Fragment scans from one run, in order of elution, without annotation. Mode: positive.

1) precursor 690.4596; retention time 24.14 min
m/z Int.
690.4594 100
688.4498 3
687.9680 3

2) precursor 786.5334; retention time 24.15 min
m/z Int.
664.4561 7
663.4533 15
608.3914 9
607.3907 17
551.3292 7
328.0800 5
327.0787 22
125.0903 7
124.0872 100
122.0966 37

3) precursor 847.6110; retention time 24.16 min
m/z Int.
847.6106 100
304.9720 5
265.9626 9
226.9519 8
129.9877 7
90.9765 4

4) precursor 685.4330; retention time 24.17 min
m/z Int.
685.4343 100
683.4810 1
309.2783 1
304.9739 1
265.9628 1

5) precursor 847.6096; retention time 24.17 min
m/z Int.
847.6108 100
304.9734 3
265.9624 7
226.9507 3
129.9869 6
90.9768 3

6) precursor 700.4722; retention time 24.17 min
m/z Int.
700.4719 100
698.9501 4
698.4541 4
669.4507 2
668.9492 4
668.4459 9
430.9149 4
362.9274 9
294.9384 2
226.9512 15
158.9648 2
90.9765 11

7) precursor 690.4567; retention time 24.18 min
m/z Int.
690.4598 100
688.4613 4
687.9680 4
265.9632 3

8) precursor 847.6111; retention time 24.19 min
m/z Int.
847.6108 100
304.9738 4
265.9633 10
226.9520 6
129.9878 7
90.9760 3

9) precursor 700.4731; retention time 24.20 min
m/z Int.
700.4720 100
698.9528 4
698.4485 4
668.9456 3
668.4440 4
430.9136 5
362.9266 10
294.9389 4
226.9518 21
158.9637 4
90.9763 13

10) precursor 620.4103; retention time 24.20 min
m/z Int.
620.4103 100
265.9620 3
226.9510 2

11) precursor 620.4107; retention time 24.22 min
m/z Int.
620.4105 100
226.9518 3

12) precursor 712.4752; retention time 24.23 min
m/z Int.
712.4726 100
304.9728 5
265.9625 12
226.9514 4
129.9872 7
90.9764 5
85.9975 3

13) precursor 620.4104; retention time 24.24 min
m/z Int.
620.4103 100
265.9637 3
226.9512 2
90.9768 1

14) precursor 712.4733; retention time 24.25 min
m/z Int.
712.4734 100
309.2781 2
304.9728 3
265.9626 10
226.9513 4
129.9875 7
90.9770 2

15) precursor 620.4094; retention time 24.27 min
m/z Int.
620.4106 100
226.9511 2
90.9769 1

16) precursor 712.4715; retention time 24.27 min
m/z Int.
712.4720 100
710.4828 3
709.9774 4
309.2781 3
304.9741 6
265.9628 11
226.9520 3
129.9872 5
90.9769 3

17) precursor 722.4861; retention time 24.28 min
m/z Int.
722.4858 100
720.9625 7
720.4627 7
691.4617 4
690.9612 7
690.4617 7
226.9517 4

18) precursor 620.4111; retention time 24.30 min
m/z Int.
620.4109 100
226.9528 1

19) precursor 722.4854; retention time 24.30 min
m/z Int.
722.4855 100
720.9703 3
720.4639 5
690.9616 3
690.4570 3
620.4104 4

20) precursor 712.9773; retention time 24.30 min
m/z Int.
712.9744 100
304.9728 6
265.9622 14
226.9502 4
129.9881 8

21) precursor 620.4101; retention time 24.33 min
m/z Int.
620.4101 100
617.9454 2

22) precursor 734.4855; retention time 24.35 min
m/z Int.
734.4860 100

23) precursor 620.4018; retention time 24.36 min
m/z Int.
620.4098 100
617.9427 2

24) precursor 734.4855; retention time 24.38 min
m/z Int.
734.4865 100

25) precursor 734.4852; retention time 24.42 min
m/z Int.
734.4842 100
226.9506 5

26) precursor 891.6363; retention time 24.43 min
m/z Int.
891.6356 100
226.9524 4
90.9767 4

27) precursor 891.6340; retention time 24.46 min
m/z Int.
891.6355 100
226.9508 6

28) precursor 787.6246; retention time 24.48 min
m/z Int.
787.6253 100
226.9517 11
129.9882 5

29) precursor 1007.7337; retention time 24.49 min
m/z Int.
1007.7346 100

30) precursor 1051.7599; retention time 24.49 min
m/z Int.
1051.7618 100
129.9867 7

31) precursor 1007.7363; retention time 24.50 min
m/z Int.
1007.7354 100
129.9878 3

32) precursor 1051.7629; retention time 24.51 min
m/z Int.
1051.7611 100
129.9874 6

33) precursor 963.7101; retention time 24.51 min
m/z Int.
963.7078 100

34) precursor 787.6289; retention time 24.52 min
m/z Int.
787.6263 100
226.9516 14
90.9763 4

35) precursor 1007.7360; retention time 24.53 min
m/z Int.
1007.7353 100

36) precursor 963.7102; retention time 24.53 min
m/z Int.
963.7090 100
226.9505 1

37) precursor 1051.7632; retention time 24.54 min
m/z Int.
1051.7600 100

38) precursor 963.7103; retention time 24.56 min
m/z Int.
963.7091 100

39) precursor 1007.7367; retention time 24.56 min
m/z Int.
1007.7350 100

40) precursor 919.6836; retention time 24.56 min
m/z Int.
919.6833 100
265.9624 4
226.9518 5

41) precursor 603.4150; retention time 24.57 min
m/z Int.
603.4140 100
265.9624 19
226.9517 11
129.9874 5
90.9766 5

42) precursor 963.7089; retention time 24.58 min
m/z Int.
963.7083 100
265.9629 1
129.9875 1

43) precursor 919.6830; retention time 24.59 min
m/z Int.
919.6823 100
226.9518 2
90.9764 2

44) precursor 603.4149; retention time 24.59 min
m/z Int.
603.4147 100
401.9366 2
265.9627 12
226.9504 6
129.9869 3
90.9759 3

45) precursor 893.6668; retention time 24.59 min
m/z Int.
893.6669 100
265.9629 13
226.9511 5
129.9866 7
90.9763 6

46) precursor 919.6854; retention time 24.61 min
m/z Int.
919.6840 100
265.9618 1
226.9520 1

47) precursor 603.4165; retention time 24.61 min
m/z Int.
603.4152 100
265.9622 9
226.9522 5
129.9875 3
90.9770 2
85.9977 2

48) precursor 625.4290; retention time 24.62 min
m/z Int.
625.4288 100
624.9508 2

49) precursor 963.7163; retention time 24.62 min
m/z Int.
963.7086 100
961.6797 2
265.9624 2
226.9516 2
90.9767 2

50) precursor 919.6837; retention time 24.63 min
m/z Int.
919.6839 100
265.9620 1
226.9527 1
129.9875 1
90.9767 1

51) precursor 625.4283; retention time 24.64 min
m/z Int.
625.4282 100
624.9521 1
624.4476 1

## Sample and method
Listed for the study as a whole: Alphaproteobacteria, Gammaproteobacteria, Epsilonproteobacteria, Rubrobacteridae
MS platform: maXis
Material: bacterial cells
Method: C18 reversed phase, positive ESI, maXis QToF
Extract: acetone extract of biomass
Dataset: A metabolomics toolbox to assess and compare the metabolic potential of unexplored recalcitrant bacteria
